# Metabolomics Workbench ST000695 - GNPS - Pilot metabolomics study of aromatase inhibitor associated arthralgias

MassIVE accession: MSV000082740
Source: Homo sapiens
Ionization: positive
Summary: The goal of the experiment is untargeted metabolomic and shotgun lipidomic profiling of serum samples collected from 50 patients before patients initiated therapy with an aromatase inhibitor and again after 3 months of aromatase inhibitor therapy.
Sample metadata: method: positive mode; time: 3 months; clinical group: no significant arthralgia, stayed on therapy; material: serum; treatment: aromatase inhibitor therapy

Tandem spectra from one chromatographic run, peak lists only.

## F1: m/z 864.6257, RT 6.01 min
(184.073 10)
(806.569 100)
(864.621 16)

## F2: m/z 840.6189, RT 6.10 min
(184.073 11)
(782.569 100)
(840.620 18)

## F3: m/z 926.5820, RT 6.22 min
(184.073 11)
(732.551 100)
(806.568 4)
(926.579 27)

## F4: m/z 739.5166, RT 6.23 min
(59.062 4)
(184.073 11)
(556.509 71)
(598.495 13)
(680.500 100)
(732.569 3)
(737.214 4)

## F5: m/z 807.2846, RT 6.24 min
(125.000 5)
(184.073 100)
(185.076 28)
(804.981 9)

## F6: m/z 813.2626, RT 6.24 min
(184.073 67)
(782.576 49)
(783.559 40)
(802.576 18)
(802.607 73)
(806.549 29)
(806.582 100)
(807.567 66)
(808.594 61)
(809.575 20)

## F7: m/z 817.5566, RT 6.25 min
(184.073 34)
(758.570 10)
(759.569 100)
(769.488 6)
(784.575 5)
(806.567 46)
(807.574 15)
(808.575 20)
(809.583 14)
(810.592 11)

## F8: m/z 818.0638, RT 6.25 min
(184.072 67)
(645.485 20)
(646.497 17)
(759.571 96)
(770.501 14)
(783.568 14)
(784.571 31)
(806.564 94)
(807.569 100)
(808.580 30)

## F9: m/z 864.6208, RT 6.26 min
(184.073 10)
(806.567 100)
(864.620 14)

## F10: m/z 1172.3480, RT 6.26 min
(184.074 24)
(732.552 34)
(756.547 20)
(758.569 38)
(759.587 17)
(780.540 21)
(782.570 100)
(783.575 49)
(804.558 39)
(806.567 80)

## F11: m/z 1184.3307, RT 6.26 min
(184.076 9)
(717.578 10)
(758.576 12)
(770.568 27)
(782.570 100)
(783.567 12)
(784.574 11)
(804.551 71)
(806.561 12)
(1184.338 40)

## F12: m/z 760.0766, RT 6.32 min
(125.000 6)
(184.073 100)
(185.076 30)
(186.078 3)
(757.131 3)

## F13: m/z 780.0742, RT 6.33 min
(184.074 54)
(185.076 6)
(597.483 3)
(721.478 4)
(758.569 68)
(759.572 100)
(760.574 48)

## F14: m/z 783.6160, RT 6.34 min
(86.098 3)
(125.000 6)
(184.073 100)
(185.076 41)
(781.057 12)

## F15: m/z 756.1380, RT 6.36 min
(184.072 100)
(185.075 7)
(579.529 9)

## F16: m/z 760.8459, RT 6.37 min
(86.098 3)
(125.000 6)
(184.073 100)
(185.076 57)
(186.078 30)
(758.137 10)

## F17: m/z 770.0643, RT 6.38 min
(184.073 21)
(579.534 15)
(580.536 100)
(581.540 30)
(597.489 6)
(721.476 8)
(722.476 7)
(758.569 46)
(759.569 42)
(770.055 8)

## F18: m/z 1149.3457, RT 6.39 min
(184.073 8)
(758.568 100)
(759.565 17)
(780.550 6)
(781.549 6)
(782.567 48)
(783.573 6)
(1149.340 5)

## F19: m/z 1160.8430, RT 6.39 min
(184.073 15)
(758.567 100)
(759.566 32)
(780.550 43)
(781.552 22)
(782.566 62)
(783.574 11)
(804.550 25)
(806.566 10)
(1160.833 24)

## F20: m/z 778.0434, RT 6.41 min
(184.073 10)
(478.326 10)
(502.330 9)
(503.336 4)
(575.506 5)
(576.500 4)
(649.924 4)
(737.444 4)
(758.563 17)
(778.044 100)

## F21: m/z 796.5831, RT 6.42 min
(162.955 1)
(184.073 15)
(579.533 2)
(580.535 17)
(737.449 10)
(779.564 2)
(782.574 1)
(784.578 2)
(785.581 1)
(796.579 100)

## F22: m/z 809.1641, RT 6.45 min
(125.000 3)
(184.073 100)
(185.076 12)
(806.989 3)

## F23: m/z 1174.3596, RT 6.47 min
(184.074 21)
(746.567 24)
(758.567 100)
(759.568 27)
(780.548 32)
(782.565 61)
(784.583 96)
(806.565 66)
(808.583 46)
(1174.350 36)

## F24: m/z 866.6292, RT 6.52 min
(184.073 10)
(808.582 100)
(866.631 17)

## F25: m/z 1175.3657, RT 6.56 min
(184.073 12)
(758.566 51)
(759.571 10)
(782.568 16)
(784.582 100)
(785.586 25)
(806.567 6)
(808.582 44)
(809.584 8)
(1175.356 8)

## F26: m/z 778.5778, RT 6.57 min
(184.074 73)
(579.534 12)
(637.516 100)
(720.589 6)
(731.603 52)
(732.611 4)
(758.566 6)
(758.597 4)
(766.577 4)
(772.581 24)

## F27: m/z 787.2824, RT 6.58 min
(184.073 100)
(185.076 30)
(186.078 18)
(772.581 30)
(773.586 6)
(784.584 32)
(785.587 7)

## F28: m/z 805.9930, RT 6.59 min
(184.074 62)
(185.077 5)
(623.498 5)
(747.493 5)
(784.584 100)
(785.588 100)
(786.589 26)

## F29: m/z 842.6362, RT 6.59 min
(184.073 12)
(784.583 100)
(842.636 15)

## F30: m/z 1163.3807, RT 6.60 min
(184.072 8)
(731.602 5)
(732.611 3)
(758.566 53)
(759.573 9)
(784.580 100)
(785.584 17)

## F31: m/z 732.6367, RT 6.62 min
(125.000 3)
(184.073 100)
(185.076 26)
(714.597 6)
(730.256 3)

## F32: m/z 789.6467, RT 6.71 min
(184.073 56)
(185.076 4)
(606.499 8)
(730.483 28)
(731.605 83)
(768.583 5)
(772.585 18)
(784.587 17)
(785.576 4)
(789.635 100)

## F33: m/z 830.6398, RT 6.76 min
(184.073 16)
(760.586 5)
(772.584 100)

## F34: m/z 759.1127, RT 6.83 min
(124.999 3)
(184.073 100)
(185.077 11)

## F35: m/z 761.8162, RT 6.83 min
(86.098 4)
(125.000 8)
(184.073 100)
(185.076 40)
(497.342 3)
(759.144 14)

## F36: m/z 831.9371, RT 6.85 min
(184.073 53)
(185.077 5)
(649.515 3)
(773.596 27)
(810.597 95)
(811.602 100)
(812.607 23)

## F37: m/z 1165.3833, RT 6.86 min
(184.073 11)
(760.583 100)
(761.590 27)
(768.582 6)
(782.564 9)
(784.584 9)
(794.609 6)
(810.601 44)
(811.607 6)
(1165.376 7)

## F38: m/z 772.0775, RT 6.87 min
(184.073 100)
(185.076 10)
(723.496 4)
(724.500 4)
(760.583 27)
(761.588 26)
(772.073 7)

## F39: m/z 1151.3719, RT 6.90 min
(184.072 29)
(760.582 100)
(761.581 35)
(782.565 76)
(783.575 13)
(783.605 9)
(786.590 11)
(810.606 22)
(834.598 52)
(1151.359 24)

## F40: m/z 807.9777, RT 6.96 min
(184.074 45)
(185.076 5)
(786.599 92)
(787.603 100)
(788.605 22)

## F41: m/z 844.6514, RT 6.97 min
(184.073 12)
(786.599 100)
(844.647 18)

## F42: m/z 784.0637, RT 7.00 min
(184.073 100)
(185.076 4)
(762.590 3)

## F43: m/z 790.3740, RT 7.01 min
(184.073 100)
(185.076 45)
(186.078 40)
(187.080 9)
(775.606 9)
(786.594 10)
(787.604 9)
(788.609 6)

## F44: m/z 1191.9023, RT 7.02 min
(184.073 9)
(786.599 100)
(787.601 57)
(788.605 6)
(808.583 4)
(809.579 5)
(810.597 49)
(811.601 27)
(812.602 4)

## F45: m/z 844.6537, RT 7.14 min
(184.073 11)
(786.597 100)
(844.649 16)

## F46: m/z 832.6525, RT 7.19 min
(184.072 23)
(649.512 22)
(773.503 27)
(774.594 100)
(787.598 3)
(810.601 3)
(812.612 16)
(813.614 5)

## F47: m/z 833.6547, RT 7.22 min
(184.073 46)
(628.532 4)
(650.517 21)
(774.502 29)
(774.592 10)
(775.601 100)
(812.613 76)
(813.619 73)

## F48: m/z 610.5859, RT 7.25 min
(59.063 20)
(264.269 2)
(312.262 1)
(338.280 1)
(339.281 1)
(534.523 4)
(552.536 1)
(575.492 11)
(593.497 1)
(610.587 100)

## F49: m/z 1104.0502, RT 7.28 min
(184.075 8)
(264.268 7)
(534.524 100)
(552.534 45)
(762.608 4)
(787.579 4)
(808.615 4)
(812.621 16)
(1044.578 7)
(1104.052 19)

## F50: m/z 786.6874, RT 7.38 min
(125.000 4)
(184.073 100)
(185.076 28)
(768.643 8)
(784.113 7)

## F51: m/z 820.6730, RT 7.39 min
(184.073 33)
(762.597 100)

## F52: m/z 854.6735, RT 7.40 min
(184.072 11)
(219.174 4)
(796.617 100)
(854.666 17)

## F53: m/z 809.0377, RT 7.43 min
(184.074 97)
(185.076 7)
(624.556 6)
(625.573 31)
(749.563 64)
(750.555 7)
(762.605 6)
(786.600 8)
(788.617 100)
(789.617 31)

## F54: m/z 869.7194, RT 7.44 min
(184.074 17)
(811.665 100)
(869.715 13)

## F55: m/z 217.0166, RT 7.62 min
(55.059 3)
(83.051 3)
(111.044 3)
(133.978 3)
(155.071 11)
(158.014 2)
(173.083 10)
(175.988 2)
(199.100 3)
(217.019 100)

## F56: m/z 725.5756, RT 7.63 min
(59.064 61)
(133.092 20)
(311.255 11)
(339.291 16)
(575.508 31)
(628.498 27)
(652.409 41)
(666.480 33)
(667.228 100)
(708.473 26)

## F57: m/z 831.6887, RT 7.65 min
(184.073 28)
(773.646 69)
(831.690 100)

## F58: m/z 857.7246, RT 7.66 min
(184.073 17)
(195.036 24)
(799.662 100)

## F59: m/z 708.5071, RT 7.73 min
(439.206 4)
(495.266 18)
(551.329 24)
(607.390 34)
(663.452 69)
(667.232 13)
(708.512 100)

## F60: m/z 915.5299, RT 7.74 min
(59.063 3)
(195.035 9)
(253.090 30)
(721.503 100)
(855.601 3)
(857.482 7)
(915.530 8)

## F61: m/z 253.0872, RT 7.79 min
(59.063 41)
(116.968 65)
(134.980 4)
(195.036 100)
(253.091 13)

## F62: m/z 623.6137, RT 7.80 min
(59.063 13)
(371.056 5)
(623.619 100)

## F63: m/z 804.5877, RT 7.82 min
(184.073 10)
(385.275 20)
(420.324 11)
(508.285 2)
(663.569 6)
(746.599 9)
(746.629 3)
(787.651 3)
(799.654 5)
(804.583 100)

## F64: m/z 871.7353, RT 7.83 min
(184.074 17)
(813.682 100)
(871.735 12)

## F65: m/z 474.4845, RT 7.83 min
(89.062 13)
(107.073 32)
(275.259 14)
(289.278 28)
(353.248 28)
(405.303 14)
(414.313 48)
(439.322 100)
(457.462 35)
(474.488 72)

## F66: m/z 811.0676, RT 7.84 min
(184.074 56)
(587.605 4)
(626.587 21)
(627.582 81)
(749.166 6)
(750.577 17)
(750.616 4)
(751.520 5)
(751.572 100)
(787.660 7)

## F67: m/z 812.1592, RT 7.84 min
(184.073 100)
(652.593 13)
(750.574 14)
(777.586 14)
(787.659 31)
(788.652 16)
(788.678 29)
(809.650 60)
(810.651 64)
(812.161 18)

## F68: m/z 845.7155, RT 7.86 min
(184.074 18)
(787.664 100)
(845.716 15)

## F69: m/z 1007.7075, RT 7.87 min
(184.073 12)
(813.681 100)
(1007.706 19)

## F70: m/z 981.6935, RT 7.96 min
(184.074 13)
(787.666 100)
(981.693 21)

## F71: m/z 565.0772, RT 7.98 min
(195.036 25)
(268.950 3)
(310.995 7)
(329.008 13)
(353.041 4)
(371.054 100)
(565.082 8)

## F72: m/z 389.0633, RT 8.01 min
(116.968 26)
(134.979 4)
(195.036 100)
(371.055 18)
(389.065 8)

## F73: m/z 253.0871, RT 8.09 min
(59.064 42)
(114.952 3)
(116.969 69)
(134.978 5)
(195.036 100)
(253.089 8)

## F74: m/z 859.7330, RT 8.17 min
(184.073 16)
(801.680 100)
(859.733 17)

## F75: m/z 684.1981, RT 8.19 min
(221.085 5)
(266.999 4)
(281.048 4)
(341.016 21)
(355.071 14)
(359.036 3)
(400.980 5)
(429.090 31)
(489.052 3)
(684.200 100)

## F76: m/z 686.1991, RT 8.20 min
(221.081 4)
(341.021 5)
(343.014 8)
(355.069 8)
(356.074 6)
(357.069 9)
(429.088 5)
(430.104 4)
(431.089 27)
(686.199 100)

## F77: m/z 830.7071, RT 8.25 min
(184.072 10)
(265.270 3)
(631.617 3)
(632.626 9)
(649.624 4)
(650.635 19)
(668.654 21)
(812.680 37)
(823.653 3)
(830.699 100)

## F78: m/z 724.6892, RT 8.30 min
(59.063 5)
(361.270 6)
(451.349 6)
(549.483 2)
(621.051 7)
(648.625 6)
(664.453 3)
(689.461 3)
(707.592 2)
(724.689 100)

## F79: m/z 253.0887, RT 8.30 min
(59.063 39)
(116.968 69)
(134.979 6)
(152.988 3)
(195.036 100)
(253.093 9)

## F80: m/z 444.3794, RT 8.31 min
(59.062 67)
(59.088 5)
(95.087 12)
(217.018 14)
(250.188 9)
(347.325 6)
(399.246 49)
(427.307 32)
(427.377 45)
(444.376 100)

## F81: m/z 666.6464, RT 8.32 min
(59.063 8)
(282.277 1)
(311.295 3)
(337.274 2)
(369.338 3)
(590.580 2)
(630.625 2)
(631.561 10)
(648.625 10)
(666.645 100)

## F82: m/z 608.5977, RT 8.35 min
(236.236 31)
(250.251 7)
(254.245 6)
(572.571 7)
(590.585 100)
(608.596 18)

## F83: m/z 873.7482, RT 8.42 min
(184.073 15)
(815.699 100)
(873.749 16)

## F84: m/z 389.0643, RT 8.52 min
(116.969 29)
(134.980 3)
(195.036 100)
(371.054 21)
(389.065 7)

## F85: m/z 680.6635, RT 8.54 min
(59.064 15)
(264.268 1)
(495.267 2)
(551.329 3)
(604.602 4)
(607.390 4)
(622.615 1)
(662.638 1)
(663.453 11)
(680.666 100)

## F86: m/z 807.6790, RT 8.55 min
(59.063 6)
(184.075 14)
(185.078 2)
(645.605 2)
(747.592 6)
(747.628 4)
(748.483 4)
(748.556 4)
(772.443 2)
(807.677 100)

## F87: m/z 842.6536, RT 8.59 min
(116.968 5)
(184.073 47)
(185.075 5)
(195.036 100)
(630.621 6)
(784.584 17)
(824.709 6)
(842.648 82)

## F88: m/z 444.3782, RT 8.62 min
(59.063 59)
(233.148 14)
(245.250 35)
(250.179 14)
(299.172 21)
(427.288 19)
(427.315 22)
(427.371 41)
(427.451 100)
(444.380 79)

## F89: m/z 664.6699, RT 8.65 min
(59.063 13)
(278.285 6)
(279.287 8)
(280.291 3)
(608.387 3)
(628.622 3)
(629.538 5)
(646.637 41)
(647.543 4)
(664.667 100)

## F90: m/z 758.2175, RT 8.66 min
(147.065 2)
(184.073 14)
(221.085 3)
(281.049 14)
(341.016 8)
(355.071 5)
(415.036 5)
(429.088 9)
(503.106 12)
(758.217 100)

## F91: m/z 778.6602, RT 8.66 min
(221.048 17)
(237.042 8)
(473.333 18)
(491.339 11)
(595.472 6)
(725.616 6)
(743.620 100)
(760.649 9)
(761.627 16)
(778.652 93)

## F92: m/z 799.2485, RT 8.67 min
(59.063 9)
(184.073 19)
(217.017 51)
(393.034 4)
(411.045 100)
(587.048 6)
(605.073 33)
(799.247 81)

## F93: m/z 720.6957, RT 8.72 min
(59.064 7)
(113.095 1)
(184.075 2)
(579.532 15)
(599.518 1)
(644.639 5)
(703.466 3)
(703.569 1)
(718.386 1)
(720.695 100)

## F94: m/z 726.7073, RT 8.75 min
(59.063 11)
(165.091 6)
(579.530 4)
(585.528 5)
(611.539 6)
(667.490 5)
(685.429 5)
(709.592 6)
(709.614 9)
(726.709 100)

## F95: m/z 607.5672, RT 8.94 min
(59.063 3)
(217.018 6)
(267.263 2)
(413.260 10)
(495.262 2)
(547.171 2)
(549.340 2)
(551.328 2)
(589.625 2)
(607.562 100)

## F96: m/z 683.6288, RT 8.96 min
(368.343 48)
(383.310 38)
(384.316 45)
(385.344 45)
(386.354 69)
(409.324 30)
(410.340 45)
(638.656 37)
(665.658 100)
(672.627 75)

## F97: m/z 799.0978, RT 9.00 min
(217.017 52)
(411.047 100)
(587.033 3)
(587.063 6)
(605.074 24)
(799.104 16)

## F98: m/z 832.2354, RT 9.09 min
(184.075 4)
(221.084 4)
(281.051 6)
(341.017 2)
(355.068 21)
(415.032 2)
(429.094 4)
(503.106 4)
(649.508 3)
(832.234 100)

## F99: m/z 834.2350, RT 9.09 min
(184.073 8)
(281.054 4)
(355.070 10)
(356.071 6)
(357.070 7)
(537.449 6)
(561.451 4)
(575.507 4)
(775.514 4)
(834.235 100)

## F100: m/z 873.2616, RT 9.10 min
(59.063 6)
(184.072 21)
(185.077 5)
(217.009 4)
(411.050 8)
(573.456 6)
(577.475 5)
(815.660 6)
(856.723 10)
(873.263 100)
